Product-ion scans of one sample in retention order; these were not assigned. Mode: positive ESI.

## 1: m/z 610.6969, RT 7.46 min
95.0878: 2
200.9517: 9
245.2275: 2
302.2433: 2
307.2640: 6
336.9257: 2
393.2139: 1
481.2550: 3
566.6689: 2
566.9980: 2
567.3364: 2
580.3390: 3
607.8839: 2
608.8694: 2
610.6946: 100

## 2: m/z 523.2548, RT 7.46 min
227.1996: 6
255.2360: 4
523.2548: 100

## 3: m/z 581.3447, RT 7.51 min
97.0612: 5
200.9487: 5
302.2482: 37
303.2399: 7
537.6583: 5
538.3227: 7
579.3316: 4
581.3447: 100

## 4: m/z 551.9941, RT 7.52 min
89.0563: 5
95.0840: 5
133.0858: 6
226.9512: 6
227.2037: 8
307.2589: 6
514.8102: 5
519.3316: 15
519.8391: 7
548.8351: 6
549.3287: 8
551.9902: 100

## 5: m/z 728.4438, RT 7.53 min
87.0424: 1
89.0601: 1
133.0858: 2
177.1109: 1
307.2626: 5
308.2585: 1
309.2755: 1
662.3962: 1
692.8996: 1
728.4415: 100

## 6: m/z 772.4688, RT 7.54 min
89.0597: 1
90.9768: 1
101.0581: 1
109.1018: 1
133.0846: 3
200.9476: 1
226.9515: 2
255.2324: 2
307.2635: 6
308.2682: 2
706.4330: 6
706.9269: 4
707.4271: 3
753.4512: 1
769.1130: 1
772.4687: 100

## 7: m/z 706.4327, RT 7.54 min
81.0685: 1
95.0877: 1
133.0849: 2
158.9621: 1
177.1122: 1
226.9479: 1
264.9265: 1
307.2637: 4
308.2687: 1
600.6180: 1
640.3953: 1
670.3921: 1
680.4105: 1
680.7312: 1
703.4207: 1
706.4291: 100

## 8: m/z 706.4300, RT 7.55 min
87.0450: 1
89.0584: 1
90.9757: 1
128.9524: 1
133.0864: 1
177.1146: 1
200.9515: 1
226.9521: 2
307.2629: 4
308.2680: 1
507.2649: 1
640.3905: 1
640.8917: 1
641.3987: 1
644.0118: 1
670.4072: 1
671.3998: 1
706.4285: 100

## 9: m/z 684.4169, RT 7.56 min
89.0597: 1
90.9772: 1
133.0849: 1
158.9638: 1
177.1117: 1
216.9229: 1
226.9508: 1
227.2036: 1
255.2340: 1
307.2631: 4
308.2712: 2
368.8884: 1
507.2765: 1
618.3901: 1
618.8735: 1
636.0559: 1
681.4149: 1
684.4151: 100

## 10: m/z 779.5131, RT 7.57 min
133.0834: 1
133.1053: 1
177.1058: 1
226.9532: 2
305.2477: 2
436.8776: 1
507.2715: 4
508.2814: 2
509.2866: 1
750.4603: 3
750.9574: 2
754.1194: 1
779.5137: 100

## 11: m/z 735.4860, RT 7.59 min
90.9782: 1
158.9676: 2
200.9526: 3
264.9268: 1
305.2450: 6
306.2513: 2
706.4187: 2
732.4795: 2
733.4587: 2
735.4869: 100

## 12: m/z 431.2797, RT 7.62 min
90.9775: 21
158.9637: 40
311.2936: 23
431.2785: 100

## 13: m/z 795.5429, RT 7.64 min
794.4764: 1
794.9952: 1
795.5434: 100

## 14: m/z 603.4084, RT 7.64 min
200.9499: 4
216.9249: 5
262.9233: 2
305.2451: 2
603.4079: 100

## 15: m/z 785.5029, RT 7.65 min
158.9671: 1
174.9529: 2
200.9506: 2
226.9525: 1
283.2625: 1
310.9243: 2
782.4872: 5
782.9839: 4
783.4869: 6
785.5022: 100

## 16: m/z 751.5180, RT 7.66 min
216.9217: 1
751.5187: 100

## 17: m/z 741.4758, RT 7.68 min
128.9532: 1
140.0662: 1
158.9608: 2
200.9515: 5
216.9230: 1
218.9193: 2
262.9253: 2
707.4201: 2
738.4572: 13
738.9550: 13
739.4534: 7
739.9526: 4
741.4750: 100

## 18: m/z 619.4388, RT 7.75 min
125.9911: 1
267.9398: 1
287.9493: 1
289.9432: 1
290.9271: 1
291.9358: 1
329.9594: 1
331.9541: 2
333.9489: 1
351.9615: 2
353.9553: 1
393.9707: 4
395.9661: 1
413.9775: 3
415.9703: 2
455.9875: 3
457.9833: 1
475.9946: 4
477.9890: 7
540.0057: 16
541.0082: 1
558.0170: 6
596.6913: 1
619.4396: 100

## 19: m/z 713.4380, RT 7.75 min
158.9657: 3
200.9550: 3
281.2477: 2
283.2715: 2
307.2603: 2
523.3568: 2
711.4640: 8
713.4373: 100

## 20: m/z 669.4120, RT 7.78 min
128.9529: 1
133.0875: 1
200.9512: 2
283.2673: 1
307.2651: 1
394.8820: 1
530.2885: 1
626.3707: 1
669.4107: 100

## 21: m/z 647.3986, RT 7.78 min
133.0857: 1
307.2635: 2
626.0526: 1
647.3984: 100

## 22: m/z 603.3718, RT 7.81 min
307.2639: 2
603.3715: 100

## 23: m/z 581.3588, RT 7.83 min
307.2623: 2
581.3582: 100

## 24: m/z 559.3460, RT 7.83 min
95.0855: 1
133.0858: 1
307.2634: 2
308.2692: 1
559.3452: 100

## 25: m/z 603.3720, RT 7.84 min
200.9520: 2
226.9500: 1
307.2642: 1
308.2607: 1
537.3326: 5
537.8377: 3
538.3323: 1
601.3840: 1
603.3718: 100

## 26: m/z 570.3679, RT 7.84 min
537.3325: 100
537.8342: 57
538.3327: 22
538.8390: 5

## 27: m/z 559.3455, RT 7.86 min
307.2653: 2
308.2654: 1
559.3447: 100

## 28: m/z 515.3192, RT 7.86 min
95.0839: 1
307.2617: 3
308.2690: 1
515.3187: 100

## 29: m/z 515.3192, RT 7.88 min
95.0862: 1
307.2632: 2
515.3188: 100

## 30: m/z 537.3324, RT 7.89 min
90.9771: 2
200.9506: 6
216.9240: 4
343.2227: 1
471.2962: 4
471.7955: 2
535.3202: 1
537.3321: 100

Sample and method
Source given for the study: Marine Sediment
Acquired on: impact
Material: marine reef sediment
Method: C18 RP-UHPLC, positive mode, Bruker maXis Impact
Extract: 50% methanol
Data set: SEED Sediment Samples Dec 2018
Tags: Marine Sediment, Reef, Soil
Accession: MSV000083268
